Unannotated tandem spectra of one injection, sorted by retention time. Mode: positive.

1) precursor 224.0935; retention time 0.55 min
mz,intensity
84.9589,11
139.0145,5
142.0705,7
151.9801,7
155.0836,5
161.0625,8
161.9750,7
165.0731,8
166.9912,7
177.9601,8
178.0875,6
194.0769,6
204.0809,7
210.9214,6
220.0556,5
224.0940,100

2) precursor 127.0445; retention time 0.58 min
mz,intensity
84.9681,67
97.9799,6
98.9944,7
102.9681,7
103.9806,4
110.9836,5
120.9880,17
127.0448,100

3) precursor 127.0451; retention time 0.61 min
mz,intensity
81.0361,8
84.9669,100
85.9670,7
98.9947,7
102.9548,5
102.9652,6
107.9572,5
120.9912,12
127.0449,69

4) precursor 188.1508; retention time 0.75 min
mz,intensity
84.9656,8
86.1029,42
97.9702,4
101.0114,9
105.9424,4
108.9640,5
116.0066,4
118.9476,5
119.9805,4
125.1022,4
127.0406,4
128.1108,53
128.9558,7
131.1215,4
139.9682,4
141.9934,5
145.1397,100
145.9352,4
146.1059,6
146.1404,10
159.9783,4
163.9434,5
169.1431,5
170.1308,5
178.8953,6
181.9556,27
188.1513,14

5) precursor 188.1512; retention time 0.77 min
mz,intensity
86.1044,64
90.9519,6
98.0007,9
114.9772,7
119.9801,5
126.0631,13
127.0490,9
128.0228,7
128.1125,59
129.1155,5
141.9596,5
144.0011,5
145.1392,100
145.9215,6
146.0578,5
146.1434,17
146.9690,7
149.0472,10
151.0763,5
153.9602,5
154.9677,8
159.9660,9
164.0863,8
164.9251,6
164.9435,5
169.1377,12
181.9597,33
182.9603,5
183.9592,6
188.1520,28

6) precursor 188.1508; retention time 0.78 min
mz,intensity
84.9627,4
86.1020,26
105.0426,5
128.1124,55
129.1149,30
130.9710,4
145.1401,100
146.1199,7
146.1440,12
163.9726,4
170.1403,7
174.9779,6
177.0251,5
181.8568,5
181.9538,6
188.1491,16

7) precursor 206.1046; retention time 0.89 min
mz,intensity
115.0604,3
118.0716,14
130.0698,3
132.0852,5
142.0708,4
143.0807,6
144.0850,9
146.0656,35
148.0716,3
160.1035,3
170.0623,3
188.0750,100
189.0772,14

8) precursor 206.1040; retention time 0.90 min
mz,intensity
115.0588,2
117.0642,3
118.0724,16
119.0730,2
130.0704,4
132.0870,9
142.0689,3
143.0767,8
144.0858,20
145.0882,3
146.0653,49
147.0701,8
159.0950,13
170.0652,8
188.0744,100
189.0766,12

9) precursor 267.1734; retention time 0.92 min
mz,intensity
84.9678,6
86.1047,8
122.0439,9
136.9272,5
137.0652,86
138.1078,6
164.0602,6
193.0341,6
201.0029,5
220.9040,6
226.0754,6
232.9305,4
236.0609,7
237.9322,6
243.0275,6
250.0980,7
250.1468,28
251.1300,4
251.1583,6
261.0143,5
261.0929,5
267.1724,100

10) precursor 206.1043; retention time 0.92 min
mz,intensity
118.0710,14
130.0707,2
132.0862,4
143.0793,6
144.0849,7
145.0900,3
146.0655,36
147.0677,2
159.0987,5
170.0641,5
188.0448,3
188.0746,100
189.0784,8

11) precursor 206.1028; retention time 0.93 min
mz,intensity
117.0670,2
118.0707,11
132.0850,6
142.0694,2
144.0848,7
146.0653,37
147.0682,2
159.0954,8
170.0654,5
188.0751,100
189.0774,11
206.1049,3

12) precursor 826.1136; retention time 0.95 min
mz,intensity
168.0462,6
188.0740,20
205.0945,6
206.0995,7
228.9973,6
271.9333,6
310.0334,5
331.9544,7
335.2070,11
410.3064,8
423.4647,7
463.9488,6
476.0040,9
478.0003,7
494.8432,6
497.9923,8
503.0261,8
507.2261,9
537.7664,6
542.0257,8
558.0413,8
582.4902,7
612.9982,7
621.0822,6
621.8508,7
622.0289,100
643.9998,10
646.2097,12
664.4056,9
675.5511,8
687.5889,10
694.4646,6
719.7740,7
723.9767,7
775.5704,6
810.4942,7

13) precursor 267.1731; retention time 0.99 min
mz,intensity
91.0603,3
122.0371,4
137.0652,67
151.0805,4
157.9717,4
164.0524,3
166.0888,3
168.9360,3
170.9862,7
179.0735,8
206.8638,4
209.0775,5
210.9307,5
227.0046,4
232.0626,4
232.2106,4
239.9851,4
241.9837,4
246.1632,4
250.0934,4
250.1461,32
251.0079,4
251.0590,4
251.1477,7
256.9463,4
267.1717,100

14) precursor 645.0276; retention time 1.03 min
mz,intensity
159.0820,54
168.0077,49
204.9770,49
308.9547,100
324.1181,49
324.8833,51
330.0237,49
340.0266,84
363.9970,62
371.9857,54
399.9515,92
413.3181,89
423.8844,46
440.2541,54
445.9399,43
455.9910,57
466.7783,76
467.4182,92
468.3833,76
475.9240,62
487.3644,65
500.9312,51
501.1963,86
505.4231,43
513.7920,43
559.7413,73
565.9630,43
566.0439,57
573.6008,49
578.8376,43
597.9236,59
602.1178,51
606.2073,51
613.4972,70
641.7404,73

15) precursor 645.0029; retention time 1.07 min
mz,intensity
147.0054,50
161.0099,29
316.0674,48
366.0601,34
386.7790,38
404.8564,47
430.4568,34
440.8077,33
445.1914,45
460.9586,33
462.1354,33
497.9785,41
504.9204,50
506.2539,40
520.8564,53
522.0959,36
536.2745,36
566.8480,36
575.9000,29
596.3373,48
599.1172,36
602.0318,33
603.5050,36
623.0394,31
629.1349,29
645.0085,100

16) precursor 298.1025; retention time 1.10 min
mz,intensity
103.0301,3
119.0422,2
124.1267,5
127.0598,4
136.0672,100
137.0693,14
163.0494,4
165.0390,3
168.8578,2
170.9465,3
187.0082,4
204.0610,2
219.1039,3
220.0610,3
223.2092,3
227.9607,4
236.0805,2
239.2393,3
242.1142,3
247.1254,2
250.9472,3
253.0649,3
256.0483,3
256.9910,3
257.2567,10
258.0667,4
264.7761,2
271.0632,3
276.2621,3
296.2384,3

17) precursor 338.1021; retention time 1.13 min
mz,intensity
81.0407,88
99.9807,100
151.0752,67
190.9351,73
201.0316,85
206.0582,58
213.9801,52
219.0060,73
222.8826,73
249.0202,70
277.9629,82
280.9003,64
292.9843,61
314.0478,58
316.8859,61
331.2193,52
333.9476,52
334.3182,48

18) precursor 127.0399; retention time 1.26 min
mz,intensity
84.9674,77
86.9276,7
93.0273,5
102.9714,5
109.0317,5
112.9521,5
113.9698,5
120.9923,5
121.9900,4
127.0428,100

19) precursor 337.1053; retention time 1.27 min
mz,intensity
94.0378,8
173.0143,6
201.1631,5
217.1340,4
220.1372,5
241.1030,7
258.0403,6
259.9018,7
262.0585,6
264.0753,8
288.8963,4
293.0568,7
314.8912,5
317.3411,6
329.9140,5
331.2274,9
331.9331,4
337.1099,100

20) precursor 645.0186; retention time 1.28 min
mz,intensity
82.0383,68
201.0096,53
221.0471,68
253.0367,63
306.9115,68
337.0972,50
345.8886,63
357.9980,71
363.9706,92
393.8456,53
404.9561,42
408.1182,68
454.9466,45
455.1459,42
466.7195,47
470.8167,47
498.5049,89
500.5095,45
505.7450,66
543.5521,100
543.8636,53
547.2948,53
587.0240,53
588.9902,58
625.9664,42

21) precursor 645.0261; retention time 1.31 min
mz,intensity
254.0853,44
285.0752,31
306.9174,35
319.1935,31
331.3435,35
331.9812,48
332.9114,33
333.1968,38
345.2403,77
357.2371,46
405.7737,46
413.3924,65
431.2030,46
462.9125,40
465.2526,46
466.9023,37
499.9044,37
501.4166,54
502.9409,38
506.0041,31
508.2328,58
525.0688,46
533.3115,40
538.5822,52
538.8098,62
541.1815,42
550.5209,38
559.2108,40
567.1483,38
569.3551,54
585.3767,33
585.8040,44
609.0718,50
635.9796,33
645.0271,100

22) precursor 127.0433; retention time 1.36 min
mz,intensity
83.0551,4
84.0531,4
84.9665,69
85.9667,7
102.9770,24
109.0300,4
110.0510,4
113.0250,6
116.0107,6
127.0441,100

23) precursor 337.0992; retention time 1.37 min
mz,intensity
117.0030,47
129.9883,40
152.9581,32
154.9392,55
173.9483,32
192.1312,100
206.1258,70
207.1237,38
220.8972,41
230.9842,62
237.9638,34
247.0951,60
260.9146,45
272.0752,53
305.0154,45
313.0410,41
313.2054,83
316.8492,38
317.8756,30
331.2185,70
333.9512,41

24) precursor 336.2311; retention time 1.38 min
mz,intensity
108.0573,17
145.0590,29
149.0659,21
177.0079,25
188.9218,27
188.9535,24
197.0145,32
206.1221,100
207.1224,25
223.0342,20
241.9341,19
250.9255,22
261.0090,20
278.0516,19
289.9427,26
300.9686,24
303.2313,61
306.9904,22
315.0184,19
317.0669,37
318.9280,21
322.8878,32
331.2050,16
333.9442,29
336.2297,77

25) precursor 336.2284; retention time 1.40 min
mz,intensity
94.9875,53
189.9400,53
195.0483,80
200.0210,60
203.9465,65
206.1178,93
247.9668,100
264.9446,73
266.9116,40
267.8721,78
268.9697,58
277.2062,63
287.9265,48
288.1044,43
292.0992,65
312.0150,43
315.0042,65
330.8880,68

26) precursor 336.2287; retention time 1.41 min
mz,intensity
107.0524,7
114.0968,11
130.0905,7
140.0763,8
160.0858,7
163.1277,11
172.9539,10
180.9314,9
184.1143,7
206.1179,34
206.9612,9
232.0270,7
237.1911,13
238.8714,7
242.7601,17
244.9479,14
252.9474,6
264.9617,7
265.8869,7
266.9817,9
268.9712,11
284.9529,10
287.9505,10
292.9564,9
300.9847,12
301.8694,9
302.9826,11
304.3380,7
304.9664,8
308.0913,8
318.8603,9
319.2952,10
327.0997,10
330.9142,7
331.2157,20
336.2317,100

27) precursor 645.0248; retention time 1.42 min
mz,intensity
280.9640,30
307.9701,36
320.1348,43
322.6535,32
328.9152,29
337.2064,100
374.8608,30
397.3754,48
414.9391,34
425.9620,39
441.3931,50
451.5494,43
463.0530,45
467.6711,54
478.4931,77
499.5637,48
519.7976,48
556.3006,39
560.0716,82
584.9733,48
594.0115,32
594.1299,61
604.5232,36
610.0471,32
620.1896,38

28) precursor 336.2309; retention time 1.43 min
mz,intensity
140.0080,24
144.9911,28
149.0648,20
201.0112,23
206.1213,93
207.0695,20
214.9378,17
218.8752,19
236.1032,32
248.0878,28
269.0385,20
271.8956,19
273.0081,17
281.1921,33
282.8853,21
288.9830,22
293.8950,17
301.0404,24
308.2365,34
315.6648,26
323.0692,34
331.2105,28
336.2331,100

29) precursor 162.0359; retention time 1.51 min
mz,intensity
84.9682,19
106.0732,26
113.0294,26
116.0054,29
116.0569,100
117.0375,24
134.0603,28
134.9946,19
135.0617,30
138.0498,32
140.0239,15
140.9897,31
144.9940,26
152.9892,27
155.0098,23

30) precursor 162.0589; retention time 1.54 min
mz,intensity
103.9539,4
111.0020,3
116.0556,9
119.0209,6
124.0099,3
134.0623,9
137.9883,3
139.9883,6
144.0483,20
148.0291,7
150.0550,5
151.0453,4
158.0013,3
158.9685,4
162.0604,100

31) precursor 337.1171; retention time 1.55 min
mz,intensity
107.0581,20
206.1223,100
217.9938,14
222.9532,10
238.0451,11
258.0282,9
267.9813,15
278.9755,11
279.9919,12
313.2088,27
332.2209,11
335.0962,12

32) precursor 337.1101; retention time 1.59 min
mz,intensity
107.0539,7
125.9401,9
126.1355,4
133.9597,6
149.0728,6
168.0404,6
177.0740,5
180.9312,4
184.9984,7
188.1747,7
188.9217,4
189.1799,5
196.0361,5
206.0925,4
206.1194,24
208.0144,7
208.1242,4
224.0341,4
230.0593,9
238.0009,6
251.0118,4
257.8743,5
267.1430,4
277.1583,9
306.0413,4
310.0375,8
319.2007,4
329.9300,5
337.1082,100

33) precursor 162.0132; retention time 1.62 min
mz,intensity
105.0401,32
123.0867,28
128.9874,26
140.0364,100
144.0527,86
150.0363,46

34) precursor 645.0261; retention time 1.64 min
mz,intensity
198.9944,57
387.9174,100
390.0732,39
391.8631,57
393.9530,41
419.0827,52
443.8449,46
456.3318,48
458.6708,83
459.0914,48
462.0433,48
467.4621,72
483.4494,48
486.1907,63
500.8467,43
502.4334,80
511.2721,43
520.0171,48
520.1230,80
535.0463,48
541.9220,83
543.2853,65
544.7347,46
549.1415,39
562.5516,50
562.8829,54
567.1924,43
568.4471,76
584.9531,46
599.6813,43
602.0314,43
603.0441,65
615.6667,50
617.7180,52
629.0586,39
642.2716,52

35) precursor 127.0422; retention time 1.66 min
mz,intensity
83.0978,7
84.9657,55
102.9795,5
105.0274,4
110.0152,6
110.0685,5
120.9682,5
120.9897,6
127.0423,100

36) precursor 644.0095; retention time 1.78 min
mz,intensity
249.0263,4
292.9635,4
321.9611,5
332.8815,4
340.2343,5
348.9111,7
359.1758,7
360.1225,4
389.0410,5
419.8362,5
445.5021,8
450.0055,8
468.9668,4
492.4893,6
502.4854,5
505.7252,10
509.9085,4
529.9624,5
539.9953,5
551.4572,5
558.9224,6
565.6977,6
581.5157,9
586.0111,6
602.0362,4
602.0781,4
622.0414,7
641.0101,7
642.0107,5
644.0082,100

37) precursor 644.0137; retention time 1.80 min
mz,intensity
150.9772,6
285.1458,6
339.2117,9
359.9073,9
404.9724,5
424.7907,6
428.3813,9
440.9071,6
455.7957,9
455.9890,7
463.5579,15
471.0888,6
483.1167,5
491.5211,7
494.2944,9
500.5797,7
501.1487,7
502.6762,9
511.2901,6
518.7180,6
520.7441,8
534.8335,5
553.8945,5
555.4142,5
555.8060,6
568.5609,6
570.6086,7
572.8181,5
587.8026,11
592.3756,7
602.0186,6
644.0139,100

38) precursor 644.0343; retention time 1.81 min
mz,intensity
204.8931,43
289.9316,43
307.9912,68
308.1870,68
337.2104,55
355.2015,48
366.2089,59
366.8844,45
399.2014,50
404.9519,59
409.0289,39
431.1418,59
432.1839,45
436.4258,80
457.6684,100
462.9271,36
468.8080,50
472.0609,41
479.7610,48
484.4785,57
496.9164,39
513.0597,55
514.6252,55
523.4495,45
533.4487,70
534.8560,45
539.1298,45
550.4560,52
557.4860,50

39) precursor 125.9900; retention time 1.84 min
mz,intensity
84.9673,100
100.0431,4
102.9754,32
111.9978,5
115.9674,7
118.0382,7
120.9842,6

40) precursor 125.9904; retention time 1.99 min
mz,intensity
83.9831,7
84.0536,6
84.9671,100
85.9690,5
102.9532,4
102.9770,15
108.0472,6
109.0332,4
115.0123,4
120.9882,5
122.9905,4

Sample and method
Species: Homo sapiens
Mass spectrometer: impact
Study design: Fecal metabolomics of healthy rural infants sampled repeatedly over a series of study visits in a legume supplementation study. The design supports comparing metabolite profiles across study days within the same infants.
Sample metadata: method: C18 reverse phase, ESI positive, Maxis Impact HD; extract: ethanol-water (9:1); material: feces; time: day 24; clinical group: healthy
Data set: Malawi Legume Study
Tags: Stool, metabolomics
